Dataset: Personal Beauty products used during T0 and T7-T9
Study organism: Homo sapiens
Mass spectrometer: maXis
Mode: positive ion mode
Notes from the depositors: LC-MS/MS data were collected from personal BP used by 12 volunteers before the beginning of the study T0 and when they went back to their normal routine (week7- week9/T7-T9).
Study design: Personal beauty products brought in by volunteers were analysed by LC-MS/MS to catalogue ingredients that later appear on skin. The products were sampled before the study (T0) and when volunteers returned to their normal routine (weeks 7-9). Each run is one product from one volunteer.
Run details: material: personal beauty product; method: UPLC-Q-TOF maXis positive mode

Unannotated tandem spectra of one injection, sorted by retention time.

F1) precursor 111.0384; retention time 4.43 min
79.014 90%
82.016 62%
87.003 95%
89.126 23%
96.013 99%
97.025 74%
99.014 100%
101.071 17%
104.089 35%
105.010 74%

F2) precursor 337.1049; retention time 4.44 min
98.918 56%
129.057 68%
151.103 52%
188.997 48%
239.141 53%
253.862 45%
254.078 48%
257.145 38%
259.081 39%
282.161 41%
292.136 48%
310.130 56%
311.070 36%
337.105 100%

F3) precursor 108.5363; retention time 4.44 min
77.996 26%
87.005 100%
98.963 14%
99.005 15%

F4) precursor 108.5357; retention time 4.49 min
90.947 83%
96.009 94%
98.010 100%
98.999 23%
100.006 29%

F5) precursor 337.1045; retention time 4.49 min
153.101 21%
161.003 15%
195.133 18%
201.976 25%
239.233 22%
242.204 16%
247.126 17%
257.139 17%
273.111 16%
275.154 20%
279.012 24%
303.072 24%
309.169 15%
337.104 100%

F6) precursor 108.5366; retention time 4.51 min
87.003 100%
89.941 64%
96.007 99%

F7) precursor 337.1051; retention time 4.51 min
173.958 26%
213.111 23%
257.142 30%
275.123 23%
275.175 21%
280.154 21%
291.131 31%
296.131 27%
297.100 27%
297.248 21%
298.164 23%
315.077 29%
320.133 38%
337.104 100%

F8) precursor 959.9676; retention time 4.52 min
245.121 39%
260.930 32%
335.854 32%
454.970 45%
517.226 42%
574.175 34%
618.071 33%
729.066 33%
763.320 33%
765.265 41%
776.564 34%
851.060 34%
905.689 38%
959.966 100%

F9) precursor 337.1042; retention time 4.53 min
133.106 25%
197.127 20%
238.040 18%
239.132 25%
255.106 19%
273.116 25%
298.171 19%
303.183 17%
309.187 24%
314.040 19%
315.116 21%
316.179 21%
319.209 17%
337.102 100%

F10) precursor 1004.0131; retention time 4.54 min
167.073 62%
287.041 31%
570.732 36%
605.845 37%
695.253 35%
746.046 43%
775.324 35%
785.972 35%
814.728 33%
870.442 31%
940.101 34%
943.978 100%
945.003 33%
952.190 36%

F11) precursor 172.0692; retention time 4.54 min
97.064 83%
130.970 72%
170.083 80%
172.070 100%

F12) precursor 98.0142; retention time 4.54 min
82.997 100%
96.007 72%

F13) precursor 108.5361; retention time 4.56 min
87.004 65%
97.095 100%
105.012 24%

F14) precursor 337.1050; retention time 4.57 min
95.082 33%
151.005 43%
165.034 45%
231.061 60%
241.110 33%
261.049 55%
275.156 100%
279.157 38%
292.122 32%
295.971 39%
309.128 31%
313.206 40%
314.157 59%
337.102 100%

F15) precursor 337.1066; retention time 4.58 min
166.976 50%
194.983 46%
208.211 47%
239.129 38%
243.033 42%
255.106 44%
277.048 39%
277.111 39%
293.163 40%
294.273 35%
314.146 65%
316.151 37%
322.859 37%
337.105 100%

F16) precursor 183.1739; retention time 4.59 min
81.070 81%
85.101 74%
97.099 44%
102.958 66%
113.965 87%
119.991 46%
139.991 46%
141.978 44%
151.071 87%
156.142 58%
159.968 100%
159.994 87%
163.063 42%
177.071 52%

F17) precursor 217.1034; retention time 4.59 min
115.979 35%
133.970 15%
174.102 13%
174.953 25%
176.886 29%
183.097 26%
193.952 23%
194.947 25%
217.104 100%

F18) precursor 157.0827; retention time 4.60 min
97.989 100%
101.950 63%
102.084 17%
102.100 83%
115.005 68%
116.076 75%
125.004 78%
125.046 85%
130.990 55%
139.991 9%

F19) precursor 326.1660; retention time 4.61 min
129.095 100%
141.092 73%
143.997 77%
181.008 63%
193.141 55%
201.110 52%
236.177 60%
238.029 66%
279.110 77%
285.275 56%
302.896 52%
304.142 58%
311.126 59%
323.106 67%

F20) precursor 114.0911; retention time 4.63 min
113.018 13%
113.848 20%
114.054 14%
114.091 100%

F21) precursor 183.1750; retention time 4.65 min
83.084 44%
85.087 71%
85.100 43%
90.948 37%
97.966 42%
97.994 54%
113.963 38%
115.975 38%
141.959 100%
156.136 74%
159.965 73%
160.976 47%
176.989 41%
177.974 50%

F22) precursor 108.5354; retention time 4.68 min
87.005 100%
89.008 66%
90.949 43%
96.007 72%
107.018 66%

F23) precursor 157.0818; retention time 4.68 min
101.061 50%
133.049 24%
141.160 53%
157.083 100%

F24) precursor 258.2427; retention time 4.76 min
82.944 11%
104.005 16%
104.072 5%
131.102 12%
168.928 4%
187.040 2%
194.944 12%
208.062 12%
215.996 12%
221.998 11%
228.138 13%
234.010 9%
240.832 8%
258.242 100%

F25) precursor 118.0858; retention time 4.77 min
82.013 12%
118.086 100%

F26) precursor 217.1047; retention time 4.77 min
97.996 51%
157.085 20%
163.012 37%
185.859 17%
192.956 34%
217.101 100%

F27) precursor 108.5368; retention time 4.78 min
75.234 14%
86.546 5%
87.001 25%
87.044 4%
89.506 23%
98.511 100%

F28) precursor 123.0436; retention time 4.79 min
78.889 25%
79.015 24%
81.101 36%
81.949 18%
88.022 100%
91.024 27%
91.908 10%
93.874 15%
97.029 33%
100.030 29%
107.059 20%
109.045 66%
111.038 57%
123.044 63%

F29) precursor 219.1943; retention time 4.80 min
82.027 52%
115.005 47%
119.085 43%
149.101 47%
177.018 28%
177.081 55%
183.070 16%
195.956 44%
201.187 100%
203.139 47%
212.986 43%

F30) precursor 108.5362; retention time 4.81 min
87.003 22%
89.504 11%
97.513 72%
98.513 100%
108.537 23%
